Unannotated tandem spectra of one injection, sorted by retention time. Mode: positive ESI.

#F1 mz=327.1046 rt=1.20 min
70.0654=7%;123.0803=8%;137.0160=8%;139.9585=7%;168.9527=6%;242.1188=6%;254.8877=8%;264.8731=14%;271.1439=7%;327.1051=100%.

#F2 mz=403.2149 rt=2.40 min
69.0338=13%;70.0654=12%;87.0441=21%;89.0598=16%;99.0263=17%;103.0391=25%;107.0857=12%;109.1012=14%;111.0264=25%;115.0391=17%;119.0856=16%;121.1013=15%;131.0858=11%;133.1012=13%;145.1012=18%;147.1171=15%;185.0635=21%;187.1484=22%;245.1353=20%;349.1833=12%;385.2044=14%;403.2148=100%.

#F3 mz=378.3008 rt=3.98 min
81.0337=4%;81.0702=4%;83.0492=4%;91.8882=8%;95.0854=3%;97.0649=11%;99.0441=6%;101.0599=5%;109.1013=4%;111.0807=6%;119.0859=5%;123.0808=4%;124.1091=4%;130.0657=6%;137.0603=6%;139.1120=4%;186.0924=4%;235.0964=4%;343.2269=6%;347.1972=4%;361.2847=11%;378.3001=100%.

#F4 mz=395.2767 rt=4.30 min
62.0845=3%;69.0702=3%;78.0958=4%;81.0700=7%;87.0441=3%;89.0597=8%;91.8894=6%;93.0698=4%;95.9002=3%;105.0699=9%;134.9612=3%;155.0703=7%;177.9021=3%;193.1649=3%;195.1226=4%;210.1685=3%;221.7438=3%;334.9900=3%;341.0017=3%;350.8553=3%;395.2768=100%.

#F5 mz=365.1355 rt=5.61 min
57.0703=12%;69.0701=5%;70.0654=5%;80.9480=7%;81.0698=6%;85.1011=5%;87.0264=5%;89.0597=13%;90.9766=17%;95.0855=8%;95.1033=6%;95.9755=5%;123.0805=7%;133.0862=8%;195.1229=10%;224.9942=5%;232.7743=6%;292.2715=7%;294.1765=6%;349.2947=14%;365.1358=100%.

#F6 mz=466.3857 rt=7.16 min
65.0606=6%;89.0596=14%;123.0803=7%;131.9291=6%;171.9564=6%;188.9148=6%;304.9965=7%;399.2457=7%;426.9858=7%;449.1851=9%;466.3862=100%.

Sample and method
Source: Homo sapiens
MS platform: Q Exactive
Clinical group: schizophrenia
Material: stool
Method: positive mode, Q Exactive
Title: Schizophrenia and aging study
